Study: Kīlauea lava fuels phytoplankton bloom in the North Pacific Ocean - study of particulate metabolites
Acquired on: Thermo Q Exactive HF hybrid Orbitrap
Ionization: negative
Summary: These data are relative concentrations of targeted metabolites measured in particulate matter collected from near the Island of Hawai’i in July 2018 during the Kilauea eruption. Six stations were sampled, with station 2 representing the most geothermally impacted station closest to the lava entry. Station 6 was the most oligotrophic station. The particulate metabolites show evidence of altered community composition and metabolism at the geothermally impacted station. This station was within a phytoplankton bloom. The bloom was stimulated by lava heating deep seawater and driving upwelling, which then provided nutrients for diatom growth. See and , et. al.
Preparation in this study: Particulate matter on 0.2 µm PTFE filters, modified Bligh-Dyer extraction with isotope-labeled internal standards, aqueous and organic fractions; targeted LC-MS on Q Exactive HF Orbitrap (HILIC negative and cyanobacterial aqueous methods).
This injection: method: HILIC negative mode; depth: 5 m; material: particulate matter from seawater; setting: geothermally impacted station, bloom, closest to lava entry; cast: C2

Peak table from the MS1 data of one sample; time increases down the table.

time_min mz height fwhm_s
2.57 115.0390 7.9e4 7
2.57 72.9919 6.9e4 12
2.60 338.9097 7.3e4 4
2.60 194.9396 7.2e4 8
2.62 447.2972 2.4e5 16
2.62 366.0359 6.7e4 7
2.64 213.0737 3.2e5 7
2.64 156.9957 1.2e5 38
2.64 138.0187 9.2e4 7
2.65 157.0116 6.7e4 9
2.67 192.9109 1.0e5 43
2.68 286.9123 1.2e5 9
2.68 156.9627 9.9e4 7
2.70 60.9666 2.0e5 17
2.70 565.3601 1.7e5 15
2.70 60.9758 9.8e4 20
2.71 227.7502 1.3e5 27
2.71 129.0911 6.7e4 11
2.71 310.9026 5.8e4 7
2.73 212.9373 6.7e4 19
2.74 155.9461 1.2e5 37
2.74 96.9686 5.6e4 6
2.76 60.9565 2.3e5 10
2.76 210.9316 1.1e5 38
2.76 148.1124 7.4e4 30
2.78 61.0169 2.1e5 19
2.78 206.0463 1.0e5 32
2.79 60.9796 8.4e4 8
2.81 61.0080 1.1e5 23
2.81 238.1086 9.6e4 30
2.81 212.8725 6.7e4 7
2.81 122.0238 5.3e4 13
2.82 60.9754 1.1e5 11
2.82 292.8919 9.5e4 41
2.82 137.0266 7.9e4 7
2.82 87.0076 7.0e4 10
2.82 138.0187 6.6e4 11
2.84 61.0270 1.9e5 38
2.84 186.1131 9.6e4 22
2.85 243.1601 1.1e5 26
